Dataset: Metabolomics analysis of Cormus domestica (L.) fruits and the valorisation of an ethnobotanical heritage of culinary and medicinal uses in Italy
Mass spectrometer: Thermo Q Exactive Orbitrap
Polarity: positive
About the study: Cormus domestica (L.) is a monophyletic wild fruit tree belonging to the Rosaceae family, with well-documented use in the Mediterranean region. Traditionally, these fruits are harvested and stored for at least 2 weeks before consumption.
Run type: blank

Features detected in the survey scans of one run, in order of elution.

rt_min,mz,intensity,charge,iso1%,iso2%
12.93,104.0704,4.1e5,-,-,-
12.93,117.1466,3.7e5,-,-,-
12.93,125.0959,3.3e5,-,-,-
12.93,501.3756,3.2e5,-,-,-
12.93,101.0031,3.2e5,-,-,-
12.93,285.1307,3.2e5,-,-,-
12.93,337.1984,3.2e5,-,-,-
12.93,255.1490,3.0e5,-,-,-
12.93,186.0453,2.9e5,-,-,-
12.94,450.8595,8.1e5,-,-,-
12.94,167.0677,3.8e5,-,-,-
12.94,282.0479,3.1e5,-,-,-
12.94,83.0102,2.9e5,-,-,-
12.94,125.1072,2.8e5,-,-,-
12.94,245.0782,6.5e5,-,-,-
12.94,379.2450,4.0e5,-,-,-
12.94,548.4024,3.3e5,-,-,-
12.94,250.9921,3.2e5,-,-,-
12.95,193.0832,5.3e5,-,-,-
12.95,129.0544,4.1e5,-,-,-
12.95,162.9914,1.3e6,-,-,-
12.95,174.9828,3.7e5,-,-,-
12.95,231.0838,3.1e5,-,-,-
12.95,179.0674,2.8e5,-,-,-
12.96,141.0884,1.1e6,-,-,-
12.96,143.0382,3.0e5,-,-,-
12.96,387.0565,8.3e5,-,-,-
12.96,199.0937,7.3e5,-,-,-
12.96,129.0030,3.8e5,-,-,-
12.97,180.1355,7.0e5,-,-,-
12.97,369.2972,4.2e5,-,-,-
12.97,690.8291,3.3e5,-,-,-
12.97,237.0737,2.9e5,-,-,-
12.97,191.0313,5.6e5,-,-,-
12.97,132.1017,3.3e5,-,-,-
12.98,183.0626,8.4e5,-,-,-
12.98,146.0810,5.1e5,-,-,-
12.98,351.2502,4.4e5,-,-,-
12.98,299.1464,3.5e5,-,-,-
12.98,571.3872,3.3e5,-,-,-
